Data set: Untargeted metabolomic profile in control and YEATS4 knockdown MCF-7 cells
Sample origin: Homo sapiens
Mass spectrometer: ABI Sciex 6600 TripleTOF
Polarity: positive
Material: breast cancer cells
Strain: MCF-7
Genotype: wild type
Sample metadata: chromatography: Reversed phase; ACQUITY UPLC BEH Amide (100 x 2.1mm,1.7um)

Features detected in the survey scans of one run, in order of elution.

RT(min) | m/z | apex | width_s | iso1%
3.61 | 385.288 | 1.6e3 | 4 | -
3.62 | 347.010 | 6.6e3 | 11 | -
3.62 | 191.054 | 4.2e3 | 3 | -
3.62 | 361.288 | 3.5e3 | 4 | 27
3.62 | 463.238 | 1.9e3 | 3 | -
3.62 | 288.203 | 1.8e3 | 5 | -
3.62 | 465.363 | 1.4e3 | 3 | -
3.62 | 118.089 | 1.3e3 | 32 | -
3.63 | 241.008 | 7.2e3 | 14 | 11
3.63 | 263.148 | 7.1e3 | 4 | 18
3.63 | 189.013 | 4.3e3 | 14 | -
3.63 | 526.334 | 3.8e3 | 4 | 27
3.63 | 496.287 | 3.5e3 | 4 | 27
3.63 | 621.328 | 2.5e3 | 4 | 30
3.63 | 414.350 | 1.8e3 | 3 | 30
3.64 | 229.105 | 3.7e3 | 3 | -
3.64 | 237.205 | 1.4e3 | 19 | -
3.65 | 339.303 | 7.5e3 | 3 | 29
3.65 | 253.128 | 6.0e3 | 3 | 15
3.65 | 599.342 | 3.7e3 | 3 | 24
3.65 | 175.124 | 2.2e3 | 6 | -
3.65 | 305.110 | 2.2e3 | 6 | -
3.65 | 258.063 | 1.6e3 | 4 | -
3.65 | 185.171 | 1.5e3 | 4 | -
3.65 | 528.355 | 1.4e3 | 4 | 35
3.67 | 307.056 | 4.7e3 | 5 | -
3.67 | 419.244 | 2.0e3 | 3 | -
3.68 | 119.076 | 1.3e4 | 3 | -
3.68 | 298.027 | 9.1e3 | 4 | 13
3.68 | 437.050 | 6.6e3 | 3 | 26
3.68 | 238.002 | 5.9e3 | 5 | -
3.68 | 223.115 | 5.8e3 | 3 | -
3.68 | 279.030 | 5.5e3 | 4 | -
3.68 | 117.060 | 4.4e3 | 4 | -
3.68 | 230.129 | 3.7e3 | 8 | -
3.68 | 141.014 | 3.7e3 | 3 | -
3.68 | 206.088 | 3.5e3 | 3 | -
3.68 | 328.038 | 3.2e3 | 3 | -
3.68 | 350.021 | 2.6e3 | 5 | -
3.68 | 91.056 | 2.4e3 | 4 | -
3.68 | 456.021 | 2.1e3 | 5 | 42
3.68 | 160.080 | 2.1e3 | 3 | -
3.68 | 426.011 | 2.0e3 | 5 | -
3.68 | 240.000 | 1.9e3 | 3 | -
3.68 | 281.027 | 1.8e3 | 4 | -
3.68 | 183.027 | 1.6e3 | 4 | -
3.68 | 330.034 | 1.4e3 | 6 | -
3.69 | 225.077 | 1.2e4 | 5 | 14
3.69 | 158.122 | 5.2e3 | 4 | -
3.69 | 351.198 | 4.6e3 | 9 | 21
3.69 | 245.068 | 4.0e3 | 4 | -
3.69 | 285.062 | 3.2e3 | 4 | -
3.69 | 320.010 | 1.6e3 | 8 | -
3.70 | 498.299 | 1.3e3 | 7 | -
3.71 | 313.286 | 2.6e3 | 3 | -
3.71 | 85.031 | 1.9e3 | 3 | -
3.72 | 273.059 | 7.8e3 | 4 | -
3.72 | 316.998 | 7.8e3 | 18 | -
3.72 | 245.430 | 6.6e3 | 3 | -
3.72 | 209.085 | 2.8e3 | 3 | -
3.72 | 429.016 | 2.2e3 | 14 | 16
3.72 | 126.026 | 1.8e3 | 4 | -
3.72 | 335.010 | 1.3e3 | 5 | -
3.73 | 257.084 | 1.4e4 | 4 | 7
3.73 | 311.268 | 6.1e3 | 3 | 26
3.73 | 301.019 | 2.8e3 | 15 | 25
3.73 | 571.314 | 2.8e3 | 4 | 33
3.73 | 233.158 | 1.6e3 | 7 | -
3.73 | 535.015 | 1.5e3 | 8 | 38
3.73 | 609.261 | 1.3e3 | 3 | -
3.74 | 150.082 | 1.2e4 | 6 | 8
3.74 | 623.341 | 1.9e3 | 2 | 30
3.74 | 341.319 | 1.8e3 | 3 | -
3.74 | 621.326 | 1.5e3 | 5 | -
3.74 | 74.098 | 1.4e3 | 7 | -
3.75 | 282.059 | 1.4e4 | 4 | -
3.75 | 583.347 | 1.0e4 | 3 | 31
3.75 | 601.358 | 5.8e3 | 3 | 38
3.75 | 229.163 | 5.0e3 | 5 | -
3.75 | 342.073 | 3.5e3 | 4 | -
3.75 | 639.308 | 1.9e3 | 3 | 56
3.75 | 303.152 | 1.6e3 | 5 | -
3.75 | 528.360 | 1.5e3 | 5 | -
3.75 | 372.085 | 1.5e3 | 3 | -
3.76 | 302.158 | 6.2e3 | 4 | -
3.76 | 158.122 | 5.0e3 | 3 | -
3.76 | 581.334 | 4.4e3 | 5 | 31
3.76 | 396.191 | 3.7e3 | 3 | 27
3.76 | 599.341 | 2.9e3 | 4 | 38
3.76 | 274.174 | 2.3e3 | 4 | -
3.76 | 95.026 | 1.6e3 | 5 | -
3.76 | 378.182 | 1.3e3 | 4 | -
3.77 | 176.043 | 3.1e3 | 4 | -
3.81 | 555.315 | 5.5e3 | 3 | 27
3.81 | 573.324 | 2.7e3 | 4 | 34
3.81 | 455.328 | 1.9e3 | 4 | 32
3.81 | 253.127 | 1.7e3 | 4 | 17
3.81 | 237.061 | 1.5e3 | 3 | -
3.81 | 505.005 | 1.4e3 | 12 | -
3.83 | 210.996 | 4.1e3 | 16 | -
3.83 | 152.075 | 2.5e3 | 9 | -
3.83 | 326.159 | 2.3e3 | 5 | 20
3.85 | 197.135 | 3.1e3 | 4 | -
3.85 | 126.069 | 1.7e3 | 3 | -
3.85 | 553.299 | 1.3e3 | 4 | -
3.85 | 137.069 | 1.3e3 | 6 | -
3.86 | 286.986 | 9.5e3 | 11 | -
3.86 | 185.086 | 1.7e3 | 4 | -
3.86 | 474.993 | 1.5e3 | 12 | -
3.87 | 104.110 | 5.6e3 | 9 | 7
3.87 | 159.001 | 3.2e3 | 14 | -
3.87 | 399.003 | 2.2e3 | 10 | -
3.87 | 244.974 | 2.1e3 | 7 | -
3.87 | 368.992 | 1.9e3 | 9 | 15
3.87 | 444.981 | 1.7e3 | 8 | 15
3.87 | 414.970 | 1.4e3 | 7 | 15
3.88 | 118.089 | 4.5e3 | 7 | -
3.88 | 214.961 | 2.5e3 | 7 | -
3.88 | 338.980 | 2.1e3 | 7 | 12
3.88 | 240.995 | 2.1e3 | 4 | 25
3.90 | 337.183 | 2.3e3 | 6 | -
3.90 | 83.012 | 1.9e3 | 7 | -
3.90 | 608.344 | 1.7e3 | 3 | -
3.91 | 253.128 | 1.6e3 | 2 | -
3.91 | 180.107 | 1.4e3 | 4 | -
3.92 | 191.092 | 9.2e3 | 3 | -
3.92 | 391.109 | 9.2e3 | 5 | -
3.92 | 266.083 | 5.1e3 | 3 | -
3.92 | 175.125 | 3.7e3 | 3 | -
3.92 | 388.100 | 3.6e3 | 4 | -
3.92 | 737.251 | 3.4e3 | 3 | 47
3.92 | 591.667 | 3.0e3 | 4 | -
3.92 | 556.188 | 2.7e3 | 3 | -
3.92 | 216.113 | 2.4e3 | 5 | -
3.92 | 759.232 | 2.4e3 | 4 | -
3.92 | 316.057 | 1.9e3 | 7 | -
3.92 | 451.671 | 1.9e3 | 3 | -
3.92 | 291.083 | 1.7e3 | 3 | -
3.92 | 110.074 | 1.5e3 | 5 | -
3.92 | 578.177 | 1.4e3 | 4 | -
3.92 | 359.139 | 1.3e3 | 9 | -
3.93 | 79.056 | 1.4e4 | 4 | 10
3.93 | 91.057 | 1.3e4 | 3 | -
3.93 | 611.175 | 1.2e4 | 3 | -
3.93 | 227.086 | 1.1e4 | 3 | -
3.93 | 534.213 | 1.1e4 | 3 | 36
3.93 | 248.086 | 8.4e3 | 7 | -
3.93 | 307.156 | 8.2e3 | 3 | -
3.93 | 245.069 | 8.0e3 | 7 | -
3.93 | 93.073 | 8.0e3 | 4 | -
3.93 | 102.049 | 6.7e3 | 4 | -
3.93 | 117.061 | 6.7e3 | 3 | -
3.93 | 119.076 | 6.6e3 | 3 | -
3.93 | 650.186 | 6.4e3 | 3 | -
3.93 | 119.723 | 5.5e3 | 5 | -
3.93 | 286.583 | 5.5e3 | 3 | -
3.93 | 353.148 | 5.4e3 | 4 | -
3.93 | 518.231 | 5.4e3 | 3 | -
3.93 | 130.069 | 4.6e3 | 4 | -
3.93 | 115.056 | 4.5e3 | 3 | -
3.93 | 148.081 | 3.9e3 | 3 | -
3.93 | 574.229 | 3.5e3 | 3 | -
3.93 | 105.072 | 3.4e3 | 3 | -
3.93 | 595.204 | 2.9e3 | 3 | -
3.93 | 220.116 | 2.8e3 | 3 | -
3.93 | 294.077 | 2.8e3 | 7 | -
3.93 | 427.114 | 2.7e3 | 3 | -
3.93 | 165.590 | 2.5e3 | 5 | -
3.93 | 373.120 | 2.4e3 | 3 | -
3.93 | 721.272 | 2.3e3 | 5 | -
3.93 | 798.243 | 2.3e3 | 3 | -
3.93 | 776.258 | 2.3e3 | 3 | -
3.93 | 558.250 | 2.2e3 | 3 | -
3.93 | 690.200 | 2.1e3 | 3 | -
3.93 | 219.083 | 2.0e3 | 5 | -
3.93 | 218.101 | 2.0e3 | 9 | -
3.93 | 520.235 | 1.9e3 | 5 | -
3.93 | 345.112 | 1.8e3 | 3 | -
3.93 | 375.130 | 1.6e3 | 3 | -
3.94 | 447.150 | 1.0e4 | 5 | 30
3.94 | 170.065 | 9.8e3 | 3 | -
3.94 | 430.122 | 5.2e3 | 5 | 27
3.94 | 142.070 | 2.5e3 | 5 | -
3.94 | 469.139 | 2.3e3 | 3 | -
3.94 | 652.259 | 1.6e3 | 3 | -
3.95 | 303.076 | 9.1e3 | 5 | -
3.95 | 392.161 | 3.0e3 | 3 | -
3.95 | 287.099 | 2.6e3 | 5 | -
3.95 | 270.069 | 2.1e3 | 8 | -
3.95 | 98.074 | 2.1e3 | 6 | -
3.95 | 838.256 | 1.9e3 | 5 | -
3.95 | 262.088 | 1.7e3 | 4 | -
3.95 | 413.174 | 1.6e3 | 4 | -
3.95 | 389.099 | 1.6e3 | 5 | -
3.96 | 231.457 | 1.3e4 | 6 | -
3.96 | 330.136 | 9.9e3 | 3 | 16
3.96 | 362.036 | 8.1e3 | 6 | 23
3.96 | 467.096 | 4.6e3 | 3 | 34
3.96 | 210.058 | 3.9e3 | 6 | -
3.96 | 314.159 | 2.3e3 | 4 | -
